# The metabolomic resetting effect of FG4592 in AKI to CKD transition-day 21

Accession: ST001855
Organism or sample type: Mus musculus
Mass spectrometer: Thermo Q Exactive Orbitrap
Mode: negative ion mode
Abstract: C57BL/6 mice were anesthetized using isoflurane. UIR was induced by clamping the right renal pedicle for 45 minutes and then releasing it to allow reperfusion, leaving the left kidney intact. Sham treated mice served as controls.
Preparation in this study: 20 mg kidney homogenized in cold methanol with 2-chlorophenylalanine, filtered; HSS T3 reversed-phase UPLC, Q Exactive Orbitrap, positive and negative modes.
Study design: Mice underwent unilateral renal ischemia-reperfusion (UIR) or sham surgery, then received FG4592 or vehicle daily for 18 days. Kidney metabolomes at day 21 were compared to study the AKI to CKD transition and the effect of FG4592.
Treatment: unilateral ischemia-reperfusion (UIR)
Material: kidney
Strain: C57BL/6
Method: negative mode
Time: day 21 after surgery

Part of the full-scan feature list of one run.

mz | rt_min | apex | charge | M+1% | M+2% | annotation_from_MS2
130.086 | 10.28 | 2.0e6 | - | - | - | C6H12NO2-
323.021 | 10.28 | 1.5e6 | - | - | - |
333.050 | 10.28 | 1.4e6 | 1 | 14 | 10 |
350.040 | 10.28 | 1.2e6 | 1 | 16 | 9 |
287.045 | 10.29 | 1.6e6 | - | - | - |
141.922 | 10.35 | 1.2e6 | - | - | - |
149.993 | 10.36 | 3.4e6 | - | - | - |
253.051 | 10.39 | 1.9e6 | 1 | 16 | 2 |
130.086 | 10.39 | 1.9e6 | - | - | - |
89.023 | 10.41 | 1.9e6 | - | - | - |
134.893 | 10.44 | 2.8e6 | - | - | - |
141.922 | 10.44 | 1.3e6 | - | - | - |
89.023 | 10.47 | 2.0e6 | - | - | - |
136.890 | 10.48 | 1.1e6 | - | - | - |
141.922 | 10.49 | 1.3e6 | - | - | - |
134.893 | 10.52 | 3.4e6 | - | - | - |
141.922 | 10.53 | 1.2e6 | 1 | 2 | - |
116.927 | 10.55 | 2.2e6 | - | - | - |
136.890 | 10.55 | 1.1e6 | - | - | - |
109.003 | 10.55 | 9.7e5 | - | - | - |
134.893 | 10.58 | 3.8e6 | - | - | - |
441.160 | 10.61 | 1.2e6 | 1 | 21 | 8 |
209.085 | 10.64 | 1.0e8 | 1 | 9 | 5 |
419.179 | 10.64 | 9.8e5 | - | - | - |
309.011 | 10.64 | 9.7e5 | - | - | - |
130.086 | 10.68 | 2.0e6 | - | - | - | C6H12NO2-
141.922 | 10.73 | 1.3e6 | - | - | - |
233.085 | 10.77 | 5.0e6 | 1 | 10 | 4 |
134.893 | 10.78 | 3.7e6 | - | - | - |
141.922 | 10.78 | 1.4e6 | - | - | - |
89.023 | 10.79 | 1.9e6 | - | - | - |
130.086 | 10.80 | 2.0e6 | - | - | - |
164.071 | 10.85 | 1.3e6 | - | - | - | Phenylalanine, C9H11NO2 [M-H]-
136.890 | 10.90 | 1.3e6 | - | - | - |
149.993 | 10.91 | 4.0e6 | - | - | - |
134.893 | 10.91 | 3.9e6 | - | - | - |
141.922 | 10.91 | 1.5e6 | - | - | - |
134.893 | 10.96 | 4.1e6 | - | - | - |
149.993 | 10.96 | 4.1e6 | - | - | - |
141.922 | 10.96 | 1.4e6 | - | - | - |
136.890 | 10.99 | 1.5e6 | - | - | - |
141.922 | 11.02 | 1.5e6 | - | - | - |
223.100 | 11.04 | 1.5e6 | 1 | 10 | 5 |
141.922 | 11.06 | 1.6e6 | - | - | - |
136.890 | 11.13 | 1.4e6 | - | - | - |
141.922 | 11.15 | 1.6e6 | - | - | - |
109.003 | 11.15 | 1.1e6 | - | - | - |
136.890 | 11.21 | 1.5e6 | - | - | - |
134.893 | 11.23 | 5.1e6 | - | - | - |
293.176 | 11.23 | 9.5e5 | 1 | 23 | - |
223.100 | 11.26 | 4.1e6 | 1 | 9 | 5 |
136.890 | 11.26 | 1.5e6 | - | - | - |
255.073 | 11.28 | 5.5e6 | 1 | 5 | 6 |
599.255 | 11.30 | 1.3e6 | 2 | 57 | - |
141.922 | 11.36 | 1.6e6 | - | - | - |
223.100 | 11.38 | 9.0e6 | 1 | 9 | 4 | C9H19O4S-
130.086 | 11.39 | 2.0e6 | - | - | - | C6H12NO2-
253.111 | 11.40 | 3.3e7 | 1 | 11 | 4 |
235.101 | 11.44 | 1.7e7 | 1 | 11 | 4 |
194.905 | 11.48 | 3.9e6 | - | - | - |
598.248 | 11.48 | 2.7e6 | 2 | 63 | - |
128.034 | 11.50 | 2.7e6 | - | - | - | C5H6NO3-
103.039 | 11.50 | 2.5e6 | - | - | - | C4H7O3-
367.216 | 11.51 | 1.1e7 | 1 | 18 | 4 |
134.893 | 11.52 | 4.5e6 | - | - | - |
141.922 | 11.54 | 1.7e6 | - | - | - |
149.993 | 11.57 | 4.8e6 | - | - | - |
130.086 | 11.57 | 2.0e6 | - | - | - |
235.101 | 11.59 | 1.1e7 | 1 | 11 | 4 |
181.071 | 11.61 | 1.8e6 | - | - | - | C6H14O6 [M-H]-
136.890 | 11.61 | 1.7e6 | - | - | - |
134.893 | 11.62 | 5.6e6 | - | - | - |
116.070 | 11.64 | 9.6e5 | - | - | - |
134.893 | 11.67 | 6.1e6 | - | - | - |
259.101 | 11.67 | 4.6e6 | 1 | 13 | 4 |
136.890 | 11.67 | 2.0e6 | - | - | - |
164.071 | 11.67 | 1.5e6 | - | - | - | Phenylalanine, C9H11NO2 [M-H]-
620.261 | 11.70 | 8.4e6 | 2 | 61 | - |
101.023 | 11.70 | 1.7e6 | - | - | - |
235.101 | 11.72 | 1.8e6 | 1 | 11 | - |
136.890 | 11.74 | 1.9e6 | - | - | - |
141.922 | 11.77 | 2.0e6 | - | - | - |
134.893 | 11.78 | 6.9e6 | - | - | - |
181.071 | 11.79 | 1.8e6 | - | - | - |
447.135 | 11.82 | 2.9e6 | 1 | 21 | 3 |
136.890 | 11.82 | 2.3e6 | - | - | - |
141.922 | 11.82 | 2.2e6 | - | - | - |
164.070 | 11.84 | 1.6e6 | - | - | - | Phenylalanine, C9H11NO2 [M-H]-
149.993 | 11.88 | 5.8e6 | - | - | - |
130.086 | 11.88 | 2.2e6 | - | - | - | C6H12NO2-
135.030 | 11.88 | 1.3e6 | - | - | - | C5H3N4O-
116.070 | 11.88 | 1.0e6 | - | - | - |
136.890 | 11.90 | 2.3e6 | - | - | - |
134.893 | 11.94 | 7.6e6 | - | - | - |
136.890 | 11.94 | 2.5e6 | - | - | - |
135.893 | 11.94 | 9.1e5 | - | - | - |
181.071 | 11.95 | 1.9e6 | - | - | - | C6H14O6 [M-H]-
149.993 | 11.98 | 6.1e6 | - | - | - |
237.116 | 11.98 | 4.8e6 | 1 | 10 | 4 |
164.070 | 11.98 | 1.6e6 | - | - | - | Phenylalanine, C9H11NO2 [M-H]-
